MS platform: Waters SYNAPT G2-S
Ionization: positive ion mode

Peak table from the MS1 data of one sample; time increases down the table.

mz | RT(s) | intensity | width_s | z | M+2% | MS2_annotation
464.079 | 202 | 3.8e4 | 21 | 1 | - | 2-[[9-[(2S,3S,4R,5R)-3,4-dihydroxy-5-(phosphonooxymethyl)oxolan-2-yl]purin-6-yl]amino]butanedioic acid, C14H18N5O11P [M+H]+
486.061 | 202 | 1.6e4 | 16 | 1 | - |
188.071 | 206 | 2.7e5 | 21 | 1 | 1 |
146.060 | 206 | 1.4e5 | 21 | 1 | - |
144.081 | 206 | 4.3e4 | 21 | 1 | - |
118.066 | 206 | 4.2e4 | 21 | 1 | - |
249.061 | 206 | 2.9e4 | 21 | 1 | - |
227.079 | 206 | 2.5e4 | 21 | 1 | - |
170.060 | 206 | 1.9e4 | 21 | 1 | - |
656.169 | 210 | 3.6e4 | 17 | - | - |
678.151 | 210 | 1.6e4 | 26 | - | - |
240.102 | 214 | 5.2e4 | 16 | 1 | - |
404.160 | 219 | 7.2e4 | 17 | 1 | - |
310.128 | 219 | 2.9e4 | 17 | 1 | - |
382.178 | 219 | 2.0e4 | 17 | - | - |
420.134 | 219 | 1.6e4 | 17 | - | - |
289.079 | 227 | 1.9e4 | 14 | - | - |
250.093 | 239 | 5.8e5 | 17 | 1 | 1 |
136.062 | 239 | 2.7e5 | 17 | 1 | - |
550.125 | 243 | 2.6e4 | 29 | 1 | - |
290.159 | 243 | 1.6e4 | 21 | 1 | - |
786.160 | 248 | 5.3e4 | 62 | 1 | 8 |
242.100 | 248 | 4.8e4 | 12 | - | - |
404.160 | 248 | 4.3e4 | 17 | 1 | - |
439.100 | 248 | 3.5e4 | 67 | 1 | - | C17H20N4O8P+
348.069 | 248 | 3.0e4 | 80 | 1 | 10 | C10H15N5O7P+
220.118 | 248 | 1.8e4 | 12 | - | - |
808.142 | 252 | 4.6e4 | 64 | 1 | 9 |
173.129 | 252 | 2.2e4 | 17 | - | - |
232.154 | 252 | 2.0e4 | 26 | - | - |
229.155 | 252 | 1.8e4 | 34 | - | - |
434.039 | 257 | 2.6e4 | 25 | 1 | - |
252.072 | 257 | 2.3e4 | 17 | - | - |
188.071 | 260 | 2.8e5 | 17 | 1 | - |
368.093 | 260 | 2.3e5 | 14 | 1 | 9 |
390.075 | 260 | 1.8e5 | 14 | 1 | 9 |
146.060 | 260 | 1.4e5 | 17 | 1 | - |
239.052 | 260 | 7.6e4 | 14 | 1 | 9 |
385.128 | 260 | 7.1e4 | 21 | 1 | 6 | C14H21N6O5S+
191.048 | 260 | 5.3e4 | 17 | - | - |
